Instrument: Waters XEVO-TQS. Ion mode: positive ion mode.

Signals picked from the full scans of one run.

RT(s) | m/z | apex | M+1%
570 | 832.370 | 1.3e8 | -
570 | 832.434 | 1.3e8 | -
570 | 832.498 | 1.3e8 | -
570 | 832.690 | 1.3e8 | -
570 | 832.818 | 1.3e8 | -
570 | 831.602 | 1.3e8 | -
570 | 832.562 | 1.3e8 | -
570 | 832.754 | 1.3e8 | -
570 | 833.714 | 1.3e8 | -
570 | 833.522 | 1.3e8 | -
570 | 833.266 | 1.3e8 | -
570 | 833.394 | 1.3e8 | -
570 | 834.098 | 1.2e8 | -
570 | 831.410 | 1.1e8 | -
570 | 834.418 | 8.7e7 | -
570 | 834.482 | 7.9e7 | -
570 | 831.346 | 7.4e7 | -
570 | 834.546 | 7.3e7 | -
570 | 834.994 | 6.8e7 | -
570 | 835.122 | 6.1e7 | -
570 | 835.506 | 4.5e7 | -
570 | 835.890 | 3.9e7 | -
570 | 835.698 | 3.8e7 | -
570 | 836.082 | 3.3e7 | -
571 | 831.730 | 1.3e8 | -
571 | 832.306 | 1.3e8 | -
571 | 833.842 | 1.3e8 | -
571 | 834.290 | 1.0e8 | -
571 | 834.610 | 7.7e7 | -
571 | 835.058 | 6.8e7 | -
571 | 835.250 | 5.6e7 | -
571 | 835.634 | 4.1e7 | -
571 | 836.210 | 3.0e7 | -
577 | 570.259 | 3.9e7 | -
577 | 570.515 | 3.8e7 | -
577 | 570.195 | 3.5e7 | -
578 | 570.451 | 4.1e7 | -
578 | 570.579 | 3.9e7 | -
578 | 570.387 | 3.9e7 | -
578 | 570.067 | 3.5e7 | -
578 | 570.003 | 3.1e7 | -
578 | 570.771 | 2.8e7 | -
581 | 570.707 | 3.0e7 | -
610 | 848.371 | 3.0e7 | -
610 | 848.756 | 2.7e7 | -
613 | 848.563 | 2.8e7 | -
613 | 848.692 | 2.7e7 | -
613 | 848.308 | 2.7e7 | -
620 | 848.243 | 2.8e7 | -
620 | 848.435 | 2.8e7 | -
620 | 848.500 | 2.8e7 | -
639 | 610.265 | 7.5e7 | -
641 | 610.521 | 6.0e7 | -
642 | 610.649 | 5.7e7 | -
643 | 609.817 | 9.2e7 | -
645 | 536.013 | 4.8e7 | -
645 | 536.205 | 4.3e7 | -
646 | 536.269 | 3.6e7 | -
646 | 537.165 | 2.8e7 | -
650 | 610.969 | 5.7e7 | -
650 | 610.905 | 5.5e7 | -
651 | 610.457 | 5.9e7 | -
651 | 612.185 | 4.1e7 | -
653 | 535.949 | 4.9e7 | -
653 | 535.693 | 4.4e7 | -
653 | 535.629 | 4.2e7 | -
653 | 611.545 | 3.9e7 | -
653 | 536.525 | 2.8e7 | -
654 | 535.565 | 4.1e7 | -
654 | 536.461 | 2.8e7 | -
654 | 536.717 | 2.7e7 | -
656 | 536.397 | 2.9e7 | -
656 | 536.909 | 2.7e7 | -
657 | 536.077 | 4.6e7 | -
657 | 536.141 | 4.5e7 | -
658 | 535.757 | 4.6e7 | -
658 | 611.801 | 4.4e7 | -
659 | 609.753 | 8.6e7 | -
665 | 535.821 | 4.6e7 | -
665 | 536.333 | 3.7e7 | -
